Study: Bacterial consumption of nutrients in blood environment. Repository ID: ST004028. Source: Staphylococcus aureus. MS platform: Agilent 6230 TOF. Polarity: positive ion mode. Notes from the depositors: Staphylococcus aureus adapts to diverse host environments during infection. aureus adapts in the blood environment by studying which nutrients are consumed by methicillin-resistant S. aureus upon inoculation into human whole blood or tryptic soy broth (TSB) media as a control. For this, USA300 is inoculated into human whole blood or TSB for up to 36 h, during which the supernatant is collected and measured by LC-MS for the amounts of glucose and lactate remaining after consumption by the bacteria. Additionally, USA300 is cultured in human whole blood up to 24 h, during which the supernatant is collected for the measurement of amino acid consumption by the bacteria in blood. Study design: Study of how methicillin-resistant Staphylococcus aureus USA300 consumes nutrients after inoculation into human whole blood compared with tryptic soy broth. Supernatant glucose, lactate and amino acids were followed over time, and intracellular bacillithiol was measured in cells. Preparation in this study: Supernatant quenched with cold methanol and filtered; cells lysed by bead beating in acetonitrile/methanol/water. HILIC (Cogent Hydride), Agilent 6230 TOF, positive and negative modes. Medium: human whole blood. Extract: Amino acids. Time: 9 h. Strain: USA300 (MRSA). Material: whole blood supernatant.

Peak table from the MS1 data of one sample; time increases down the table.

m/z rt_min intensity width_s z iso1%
322.174 1.99 1.2e4 6 - -
398.366 1.99 1.1e4 7 - -
587.278 1.99 1.0e4 205 - -
284.154 1.99 1.0e4 6 - -
565.565 1.99 8.9e3 7 - -
556.268 1.99 7.9e3 8 - -
176.130 1.99 7.3e3 6 - -
578.381 1.99 7.0e3 6 - -
336.310 1.99 6.6e3 5 - -
462.203 1.99 6.6e3 5 - -
135.096 2.01 3.4e4 5 - -
294.198 2.01 3.4e4 6 - -
276.127 2.01 2.7e4 6 - -
384.339 2.01 2.4e4 6 1 32
489.203 2.01 2.2e4 5 - -
328.275 2.01 1.8e4 6 - -
448.246 2.01 1.6e4 7 - -
350.317 2.01 1.4e4 6 - -
458.372 2.01 1.2e4 22 1 40
546.282 2.01 1.2e4 7 - -
430.237 2.01 1.2e4 7 - -
585.259 2.01 1.1e4 10 - -
441.125 2.01 1.1e4 7 - -
261.043 2.01 1.1e4 6 - -
214.109 2.01 1.0e4 6 - -
435.195 2.01 1.0e4 7 - -
429.313 2.01 1.0e4 7 - -
394.235 2.01 9.8e3 7 - -
310.192 2.01 9.7e3 6 - -
457.340 2.01 8.0e3 6 - -
518.252 2.01 7.6e3 7 - -
378.320 2.01 7.2e3 7 - -
670.200 2.02 1.5e4 34 1 43
134.105 2.04 3.8e4 6 - -
394.344 2.04 2.4e4 6 - -
537.529 2.04 2.2e4 7 - -
355.111 2.04 2.0e4 6 - -
144.970 2.04 2.0e4 6 - -
438.371 2.04 1.6e4 6 1 31
516.237 2.04 1.5e4 5 - -
398.208 2.04 1.2e4 7 - -
292.124 2.04 9.0e3 6 - -
350.135 2.04 7.5e3 6 - -
594.243 2.06 1.7e4 9 1 29
482.398 2.06 1.3e4 7 - -
385.153 2.06 7.8e3 4 - -
380.328 2.06 7.3e3 7 - -
380.135 2.07 8.7e3 7 - -
591.253 2.07 8.5e3 8 - -
434.250 2.07 6.6e3 19 - -
266.200 2.11 2.1e4 5 - -
104.071 2.11 1.9e4 8 - -
210.137 2.11 1.6e4 5 - -
356.139 2.11 1.5e4 4 - -
458.379 2.11 1.3e4 126 - -
474.375 2.11 8.4e3 5 - -
478.286 2.11 8.4e3 14 - -
108.083 2.11 7.5e3 18 - -
243.117 2.11 7.3e3 5 - -
378.052 2.11 6.8e3 14 - -
356.070 2.12 2.8e4 5 - -
553.102 2.12 1.1e4 9 - -
175.003 2.12 1.0e4 7 - -
218.110 2.12 9.7e3 5 - -
524.292 2.12 6.8e3 12 - -
123.087 2.16 2.7e4 7 - -
592.118 2.16 1.8e4 12 - -
271.099 2.16 1.8e4 7 - -
201.159 2.16 8.1e3 7 - -
412.048 2.17 2.6e4 61 - -
257.108 2.17 1.2e4 15 - -
394.152 2.19 2.5e4 20 - -
220.027 2.19 2.1e4 14 - -
455.150 2.19 1.9e4 9 - -
408.182 2.19 1.2e4 11 - -
244.094 2.19 1.2e4 14 - -
188.129 2.19 8.6e3 5 - -
56.049 2.19 6.9e3 4 - -
296.025 2.21 3.6e4 10 - -
256.088 2.21 2.4e4 12 - -
322.190 2.21 1.4e4 110 - -
352.120 2.21 1.2e4 10 - -
239.075 2.21 1.1e4 9 - -
558.377 2.21 1.1e4 6 - -
174.134 2.21 9.8e3 11 - -
257.217 2.21 8.4e3 4 - -
469.122 2.21 8.1e3 6 - -
282.151 2.21 7.2e3 5 - -
418.054 2.21 7.1e3 14 - -
270.110 2.21 6.9e3 12 - -
171.043 2.22 3.8e4 32 - -
297.062 2.22 3.7e4 9 - -
417.045 2.22 3.6e4 183 - -
172.124 2.22 3.4e4 78 - -
269.101 2.22 3.2e4 13 1 24
145.025 2.22 3.2e4 13 - -
200.065 2.22 3.2e4 17 - -
203.070 2.22 2.6e4 13 - -
181.042 2.22 2.5e4 33 - -
186.058 2.22 2.4e4 15 - -
